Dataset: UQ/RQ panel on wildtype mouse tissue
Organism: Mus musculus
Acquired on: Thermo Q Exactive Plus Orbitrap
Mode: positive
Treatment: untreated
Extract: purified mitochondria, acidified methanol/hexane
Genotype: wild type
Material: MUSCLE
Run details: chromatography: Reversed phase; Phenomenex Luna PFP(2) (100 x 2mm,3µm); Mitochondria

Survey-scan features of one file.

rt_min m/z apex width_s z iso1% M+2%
5.24 727.465 2.5e4 52 - - -
5.24 796.541 2.1e4 9 1 55 -
5.24 954.754 2.0e4 12 - - -
5.24 811.701 2.0e4 7 - - -
5.24 691.648 1.8e4 25 - - -
5.24 722.661 1.8e4 6 - - -
5.24 958.799 1.7e4 5 - - -
5.24 784.683 1.7e4 10 - - -
5.24 999.777 1.6e4 8 - - -
5.24 735.708 1.5e4 5 - - -
5.24 719.540 1.4e4 5 - - -
5.25 927.724 4.8e4 34 - - -
5.25 929.730 3.5e4 6 - - -
5.25 872.748 3.3e4 13 - - -
5.25 696.655 3.0e4 21 1 61 -
5.25 842.705 2.8e4 12 - - -
5.25 903.732 2.7e4 9 - - -
5.25 926.761 2.7e4 20 - - -
5.25 954.737 2.1e4 5 1 93 -
5.25 846.750 1.7e4 8 - - -
5.25 804.729 1.4e4 12 - - -
5.26 838.722 4.5e4 5 - - -
5.26 710.498 3.4e4 5 - - -
5.26 991.678 3.0e4 6 - - -
5.26 789.605 2.8e4 7 - - -
5.26 901.689 2.6e4 9 - - -
5.26 753.517 1.9e4 5 - - -
5.26 729.618 1.7e4 4 - - -
5.26 992.701 1.6e4 2 - - -
5.26 676.654 1.4e4 4 - - -
5.27 786.693 4.7e4 5 1 63 -
5.27 939.780 3.5e4 5 - - -
5.27 708.665 2.2e4 5 - - -
5.27 605.601 1.8e4 6 - - -
5.27 608.393 1.6e4 9 - - -
5.27 777.578 1.5e4 7 - - -
5.28 923.737 4.1e4 6 1 79 100
5.28 817.650 4.0e4 5 - - -
5.28 950.691 3.9e4 8 - - -
5.28 683.552 3.1e4 6 - - -
5.28 791.646 2.2e4 5 - - -
5.28 657.612 1.9e4 10 - - -
5.28 785.682 1.6e4 7 - - -
5.28 606.612 1.6e4 4 - - -
5.28 617.474 1.4e4 9 - - -
5.28 724.669 1.4e4 7 - - -
5.28 608.599 1.3e4 6 - - -
5.29 984.276 5.3e4 39 - - -
5.29 678.679 5.1e4 11 - - -
5.29 656.616 3.8e4 6 - - -
5.29 755.664 2.6e4 4 - - -
5.29 848.274 2.5e4 4 1 69 94
5.29 702.665 2.4e4 2 - - -
5.29 754.634 2.2e4 5 - - -
5.30 604.523 5.1e4 7 - - -
5.30 930.777 4.0e4 10 - - -
5.30 884.704 3.5e4 6 - - -
5.30 965.661 3.2e4 4 - - -
5.30 899.746 3.1e4 12 - - -
5.30 874.787 2.4e4 7 - - -
5.30 605.409 2.1e4 18 - - -
5.30 790.588 1.8e4 17 - - -
5.30 952.739 1.8e4 6 - - -
5.30 735.700 1.7e4 15 - - -
5.30 699.405 1.7e4 15 - - -
5.30 823.738 1.6e4 22 - - -
5.30 967.677 1.6e4 9 - - -
5.30 717.553 1.5e4 16 - - -
5.30 824.731 1.4e4 6 - - -
5.30 648.454 1.4e4 5 - - -
5.30 694.656 1.4e4 7 - - -
5.31 910.720 4.7e4 9 - - -
5.31 904.773 4.1e4 15 1 71 -
5.31 935.707 3.6e4 10 - - -
5.31 611.617 3.1e4 17 - - -
5.31 695.552 2.0e4 6 - - -
5.31 788.685 2.0e4 2 - - -
5.31 658.611 1.8e4 7 - - -
5.31 692.684 1.8e4 14 - - -
5.31 825.693 1.5e4 3 - - -
5.31 940.283 1.3e4 2 - - -
5.32 904.760 5.0e4 5 - - -
5.32 936.733 3.5e4 11 - - -
5.32 969.764 3.5e4 4 - - -
5.32 926.728 2.5e4 5 - - -
5.32 783.699 2.4e4 13 - - -
5.32 931.765 2.1e4 8 - - -
5.32 671.595 1.7e4 9 - - -
5.32 962.761 1.3e4 7 - - -
5.32 751.712 1.3e4 14 - - -
5.32 938.285 1.2e4 4 - - -
5.32 696.544 1.2e4 6 - - -
5.33 838.762 4.4e4 11 - - -
5.33 865.770 3.6e4 4 - - -
5.33 878.746 3.1e4 5 - - -
5.33 720.695 2.8e4 4 - - -
5.33 995.804 2.6e4 3 - - -
5.33 798.691 2.5e4 14 - - -
5.33 752.710 1.6e4 8 - - -
5.33 849.758 1.5e4 6 - - -
